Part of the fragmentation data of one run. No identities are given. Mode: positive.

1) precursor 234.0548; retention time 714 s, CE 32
{202.0482/100,145.0492/91,174.0515/80,220.0290/46,72.9369/43,84.9594/39,173.0510/36,156.0405/32,55.9346/30,158.9750/28,90.9471/22,144.9574/21,147.9826/20,71.9293/18,102.9476/16}

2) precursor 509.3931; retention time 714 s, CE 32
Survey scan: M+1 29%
{250.1779/100,282.2033/86,112.4424/27,127.4533/26,163.6699/26}

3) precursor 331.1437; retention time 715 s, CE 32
{303.1270/100,313.1488/38,98.9846/30,296.9552/21,84.9606/20,229.0815/17,271.1161/17}

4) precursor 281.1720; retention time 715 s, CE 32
{250.1779/100,165.0893/12,208.8850/10,84.9599/10,263.1686/7,226.8908/7,159.1167/7,248.9642/6}

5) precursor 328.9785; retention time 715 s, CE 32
{300.1256/100,301.1286/30,282.1152/23,98.9845/12,69.0449/11,128.9638/10,72.9371/10,283.1198/7,296.1687/6,89.9636/5,270.1136/4,314.1449/4,175.0457/4,294.9575/3,208.8833/3,264.1068/3,298.1094/3,267.0308/2,159.9698/2,102.9476/2}

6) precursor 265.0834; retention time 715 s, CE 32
{167.0860/100,220.9957/24,202.9858/17,233.2036/16,237.9100/15,251.0088/14,232.9978/13,84.9599/12,227.9553/10,190.9855/7,208.8849/6,146.9741/6,234.9589/6,176.9022/6,118.8870/5,220.9494/5,96.9386/4}

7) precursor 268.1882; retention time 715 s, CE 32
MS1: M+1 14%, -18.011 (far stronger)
{268.1889/100,250.1780/54,84.9601/2,250.2381/2,250.1166/2,254.1429/1,80.9477/1,67.0434/1,222.8964/1,240.9112/1,250.1332/1,79.8828/1}

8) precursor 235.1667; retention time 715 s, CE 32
{235.1675/100,207.0571/18,84.9597/15,189.0432/15,179.1056/9,206.9273/8,140.8954/7,145.0184/7,188.9686/6,163.0279/5,203.0519/5,99.0791/4,90.9868/3}

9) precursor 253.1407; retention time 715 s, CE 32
{253.1403/100,84.9599/45,238.9454/22,221.1520/13,175.0069/12,206.9249/8,163.0064/7,98.9845/7,238.8730/6,224.9311/6}

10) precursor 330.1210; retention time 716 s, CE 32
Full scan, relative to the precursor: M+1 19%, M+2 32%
{302.1266/100,174.0068/38,188.0227/31,170.0093/22,172.0259/20,84.9596/18,158.0111/15,98.9837/15,316.1401/14,312.1511/14,235.0084/13,184.0298/12,52.9662/11}

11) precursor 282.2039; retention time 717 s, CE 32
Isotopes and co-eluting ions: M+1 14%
{250.1778/100,282.2042/62,52.1858/1,87.2719/1,150.6105/1,85.2285/1}

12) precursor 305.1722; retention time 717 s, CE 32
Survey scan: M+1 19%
{305.1685/100,218.8686/18,220.8842/18,202.8738/11,201.8662/5,219.8735/5,290.9644/4,203.8809/4,234.8999/3,276.8531/3,51.9404/3,67.9349/3,216.8900/2,273.1476/2,84.9594/2,230.8673/2,221.8860/2,84.9385/2,232.8871/1,242.9056/1,102.9484/1,184.8629/1,246.8985/1,256.7842/1,68.9431/1}

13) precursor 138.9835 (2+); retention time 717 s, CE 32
{226.8463/100,70.5242/99,107.6233/99,208.9614/99,51.0749/96,158.9757/91,81.2025/88}

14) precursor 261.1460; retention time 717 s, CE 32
{203.1040/100,135.0135/79,153.0245/48,247.0555/41,214.9623/40,84.9593/40,201.0456/35,204.9419/28,168.9229/24,125.0965/23,219.0952/23,220.8787/22,203.9398/21,229.0799/20,186.9272/20}

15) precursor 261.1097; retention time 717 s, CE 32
{203.1041/100,135.0125/77,84.9603/45,153.0245/43,214.9617/36,201.0442/36,219.0935/34,133.0176/31,168.9235/28,232.9702/26,204.9417/26,173.0501/26,248.9028/23,186.9331/23,169.9249/22,247.0561/21,247.0063/21,213.9593/20,229.0748/20,203.9383/20,115.0059/19,220.8826/18,233.1109/18,56.9655/16,105.9064/15}

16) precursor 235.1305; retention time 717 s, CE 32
{207.0539/100,189.0444/91,84.9599/74,188.9683/64,145.0172/50,179.1066/50,220.9064/46,221.0292/41,206.9277/39,57.0703/35,140.8954/34,202.9846/34,203.0545/28,163.0285/26}

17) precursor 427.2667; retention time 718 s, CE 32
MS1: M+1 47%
{427.2685/100,216.2552/10,80.9483/9,51.8949/8}

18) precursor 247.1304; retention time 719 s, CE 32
{219.0903/100,247.1295/33,201.0799/27,237.1009/24,233.0426/10,219.0285/9,183.0687/8,232.9260/8,233.1060/7,184.9126/6,189.0162/6,84.9596/5,201.0162/5,171.0065/4,218.9555/4,158.9277/3,203.0317/3,183.9129/3,215.0315/3,214.9161/3,186.9249/2,215.0944/2,219.1618/2,200.9447/2,56.9652/2,204.9349/2,232.9725/2,214.9594/2}

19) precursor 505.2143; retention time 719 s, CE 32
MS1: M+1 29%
{445.1495/100,427.1461/99,136.9216/98,154.9320/97,186.9594/71,172.9431/67,477.1891/36,204.9699/29}

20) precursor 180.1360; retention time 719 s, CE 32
{84.9598/100,116.9860/13,102.9696/13,134.9958/8,88.9524/8,100.9524/6,145.9666/5,149.0248/3,120.9806/3,70.9418/3,163.0400/3,87.9444/2,163.9783/2,105.9553/2,139.0191/2,134.9751/2,69.9340/2,103.9397/2,106.9631/1,121.0077/1,127.9565/1,53.9394/1,83.9299/1,111.0240/1,104.9637/1}

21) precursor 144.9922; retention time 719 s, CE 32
{84.9597/100,98.9867/9,102.9698/8,99.0446/6,116.9969/5,100.9579/3,88.0750/3,143.1173/2,117.0700/2,71.9516/2,135.0081/2,56.9648/2,86.9422/2,117.0392/2,127.0384/1,130.9302/1,120.9800/1}

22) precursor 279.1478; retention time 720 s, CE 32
{219.0916/100,201.0808/28,237.1009/25,233.1086/13,183.0695/10,201.0450/10,149.0236/8,57.0700/4,84.9599/4,247.0864/3,251.1163/3,232.9237/2,208.8857/2,80.9477/2,215.0961/1,233.0669/1,217.0015/1,235.8956/1,186.9908/1,265.0871/1,236.8793/1,214.9192/1}

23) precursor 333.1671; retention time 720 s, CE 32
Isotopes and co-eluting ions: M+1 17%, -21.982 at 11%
{218.8677/100,97.0647/86,109.0646/72,301.0797/43,220.8839/42,315.2048/42,269.1895/39,84.9598/35,219.0911/35,57.0707/31,181.1575/29}

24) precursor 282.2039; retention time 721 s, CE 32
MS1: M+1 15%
{250.1777/100,282.2046/62,253.8835/1}

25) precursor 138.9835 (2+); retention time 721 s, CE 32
{161.8183/100,165.1900/89,59.3125/78}

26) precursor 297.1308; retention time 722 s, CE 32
{297.1322/100,283.0295/30,281.0520/17,265.0208/10,253.8651/8,267.0016/7,201.0422/6,285.0464/6,57.0703/5,251.0776/5,217.0372/4,219.0541/4,84.9595/4,283.0971/4,73.0471/4,268.8184/3,250.9067/3,282.9521/3,225.0430/3,265.0841/3,208.8831/3,144.9972/3,91.0579/3,282.0619/2}

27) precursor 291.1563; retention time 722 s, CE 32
{218.8673/100,220.8838/52,219.0893/49,259.1201/45,277.1318/41,208.8837/30,201.0791/30,72.9369/25,84.9591/25,259.0653/21,219.8757/19,237.1060/17,277.0724/17,221.8860/17,202.8728/15,262.8244/15,203.8825/15,190.8746/14,84.9369/14,244.9218/13,102.9485/12,165.9338/11,67.0941/11,51.9401/11}

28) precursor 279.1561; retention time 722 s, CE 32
{219.0925/100,279.1584/40,201.0811/29,149.0232/26,237.1011/23,201.0450/17,233.1106/13,232.9272/10,183.0704/9,84.9597/9,208.8839/6,265.0282/4,235.0126/4,57.0703/4,218.8713/4,247.0807/3,216.9991/3,80.9481/3,233.0624/3,219.1385/3,235.8933/3,247.1320/3,207.0536/3,204.9997/3,214.9194/3,99.1165/2}

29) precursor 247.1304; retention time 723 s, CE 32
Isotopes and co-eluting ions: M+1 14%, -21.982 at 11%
{247.1301/100,219.0905/99,201.0793/23,237.1009/22,233.0427/18,219.0284/13,232.9268/12,84.9598/10,189.0159/9,184.9129/8,203.0328/6,233.1062/6,158.9273/6,171.0072/5,219.1385/5,215.0303/5,201.0165/4,204.9335/4,183.0688/4,186.9238/4,214.9185/4,218.9561/3,214.9606/3,183.9133/3,56.9650/3,202.9208/3,215.0936/2,87.0541/2}

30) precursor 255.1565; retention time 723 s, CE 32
{84.9599/100,255.1569/58,240.9380/48,139.0737/41,222.9931/37,196.9205/35,213.0098/28,223.1317/23,208.9787/22,226.9874/20,240.9980/19,80.9480/17,195.0000/17,241.0468/15,225.0437/15,198.9303/14,223.0621/12,241.9549/12,164.9896/12,212.9420/12,185.9282/11,231.0215/11,81.0703/11,159.1182/10,176.9879/10,146.9796/9,203.9400/9,211.0258/9}

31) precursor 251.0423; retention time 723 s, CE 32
{206.9799/100,173.0119/87,236.9895/75,209.1190/69,188.9718/60,161.0124/60,218.9810/43,98.9847/42,84.9607/34,219.0578/34,99.0797/27,80.9484/24,143.0009/21,139.0748/21,109.1028/18,151.0760/18,173.0416/16,116.9853/16}

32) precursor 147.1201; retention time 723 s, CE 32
{105.0725/100,132.9591/93,119.0864/67,72.9376/62,115.0501/54,104.9644/49,102.9479/45,84.9597/40,91.0539/37,116.9635/37,118.9423/34,90.9472/29,56.9425/26,99.0918/26,98.0243/25}

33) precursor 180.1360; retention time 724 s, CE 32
{84.9597/100,116.9861/13,102.9693/13,134.9956/7,88.9523/7,145.9672/6,100.9521/5,149.0241/4,87.9443/4,69.9342/3,105.9554/3,120.9796/2,70.9422/2,163.9778/2,53.9393/2,121.0078/2,139.0181/2,163.0384/2,117.9555/2,127.9562/2,103.9394/1,106.9632/1,134.9758/1,134.0968/1,83.9300/1,123.9652/1,100.9397/1}

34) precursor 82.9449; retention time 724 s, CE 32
{55.0546/100,56.0499/35}

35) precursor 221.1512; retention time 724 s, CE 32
{221.1545/100,163.0059/64,175.0064/43,84.9600/32,161.0119/25,160.9894/22,207.0146/20,90.9763/16,144.9953/14,118.9799/13,99.0802/13,134.9756/9,179.0251/8,206.9276/8,156.9932/7,175.9784/7,189.1245/6}

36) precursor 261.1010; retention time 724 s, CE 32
{135.0138/100,84.9600/100,214.9615/97,219.0911/94,153.0245/86,201.0447/77,169.9253/54,247.0514/38,168.9195/37,204.9402/36,186.9319/35,220.8804/34,80.9475/33,232.9739/31,184.9161/28,139.0744/23}

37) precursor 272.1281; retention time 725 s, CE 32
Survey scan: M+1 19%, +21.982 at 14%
{272.1256/100,201.0546/75,220.8848/22,135.0449/21,218.8697/20,257.9048/14,258.9022/13,105.0343/12,201.8667/12,202.8746/11,84.9601/11,203.8821/10,201.9133/8,219.8769/7,202.9141/7,113.1143/6,75.0886/6}

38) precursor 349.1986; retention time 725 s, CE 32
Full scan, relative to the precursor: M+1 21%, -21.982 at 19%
{349.1954/100,207.0904/1,242.9323/1}

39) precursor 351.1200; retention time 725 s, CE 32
{351.1207/100,322.9568/70,218.8687/65,202.8739/50,220.8836/48,304.9404/37,336.9336/18,219.8744/12,337.1299/12,203.8794/11,258.8680/10,201.8654/10}

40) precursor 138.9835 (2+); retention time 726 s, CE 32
{82.3419/100,107.9111/96}

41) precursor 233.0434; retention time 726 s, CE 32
{201.0452/100,173.0487/77,219.0281/28,155.0379/26,84.9598/22,205.0107/16,191.0592/16,189.0163/11,99.0806/10,187.0012/9,100.9912/9,183.0328/7,219.0551/5,171.0064/5,56.9653/5,175.0019/5,156.9906/4,127.0077/3,115.0070/3,205.0753/2,145.0172/2,201.0781/2,173.0846/1,102.9699/1,220.9905/1}

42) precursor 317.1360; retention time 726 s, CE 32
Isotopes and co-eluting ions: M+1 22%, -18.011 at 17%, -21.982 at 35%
{317.1328/100,201.0433/8,218.8898/6,302.9443/6,173.0483/5,245.0775/5,84.9599/4,200.8792/4,289.1298/4,170.9725/4,271.1249/4,53.0024/3}

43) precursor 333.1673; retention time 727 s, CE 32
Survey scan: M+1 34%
{333.1652/100,218.8675/27,84.9597/11,202.8724/10,220.8841/10}

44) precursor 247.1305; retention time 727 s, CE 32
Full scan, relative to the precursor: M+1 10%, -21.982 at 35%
{247.1288/100,219.0897/34,219.0285/33,233.0428/27,232.9275/24,189.0169/19,84.9599/17,184.9120/16,201.0149/14,203.0308/13,171.0051/11,158.9279/11,215.0297/8,200.9453/8,214.9180/8,204.9341/8,201.0796/8,183.9117/7,237.1006/6,186.9252/5,218.9537/4,56.9652/4,176.9373/4,201.9199/3,105.0698/3,186.9978/3,99.0783/3}

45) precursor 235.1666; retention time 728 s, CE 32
{84.9595/100,207.0553/91,189.0441/66,163.0271/47,202.9857/46,221.0287/44,206.9277/43,220.9083/41,140.8958/38,106.9639/34,100.9913/34,158.9053/33,56.9653/25,181.9448/24}

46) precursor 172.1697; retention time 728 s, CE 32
{159.0132/100,158.0172/30,172.1700/26,130.9818/11,96.9627/9,116.9662/8,80.9451/7,156.9972/6,144.9978/5,112.9702/4,141.0026/3,158.9647/3,129.9858/3,116.1071/3,98.9554/3,130.1592/3,140.9517/3,159.9841/2,115.9703/2,131.9530/2,156.0008/2,79.9487/2,110.9412/2,154.9826/2,144.0011/1,144.9617/1,97.9598/1}

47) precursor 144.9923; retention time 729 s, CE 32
{84.9598/100,98.9865/10,102.9704/10,99.0439/6,116.9974/5,100.9586/3,88.0755/3,117.0401/2,143.1181/2,117.0697/2,71.9520/2,71.0494/2,127.0388/1,135.0081/1,56.9651/1,135.0473/1,86.9424/1,70.0653/1,58.0656/1,54.8934/1}

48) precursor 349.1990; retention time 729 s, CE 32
{214.2057/100,119.8555/92}

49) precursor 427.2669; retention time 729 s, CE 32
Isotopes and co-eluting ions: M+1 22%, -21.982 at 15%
{427.2670/100,106.8098/1,80.9467/1}

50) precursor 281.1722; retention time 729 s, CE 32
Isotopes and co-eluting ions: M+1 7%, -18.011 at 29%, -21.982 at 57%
{281.1707/100,171.0607/19,165.0902/15,208.8855/8,84.9601/7,180.8887/6,252.8841/6,266.9990/6,267.0748/6,190.8718/4,76.0239/4,238.8931/4,80.9483/4}

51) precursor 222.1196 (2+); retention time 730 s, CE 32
{225.0432/100,227.0233/12,207.0332/7,222.1161/5,84.9601/5,224.9917/3,225.0952/3,158.0600/3,209.0150/2,173.0472/2,163.0077/2,149.9616/2,213.0095/2,131.0035/2,80.6655/2,103.8958/2,117.3119/1}

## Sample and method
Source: Homo sapiens
MS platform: Thermo Q Exactive HF-X Orbitrap
Run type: standard
Material: NIST SRM 1950 blood plasma
Sample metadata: chromatography: Reversed phase; Acquity UPLC HSS T3 C18 (100 x 2.1mm, 1.8um)
Data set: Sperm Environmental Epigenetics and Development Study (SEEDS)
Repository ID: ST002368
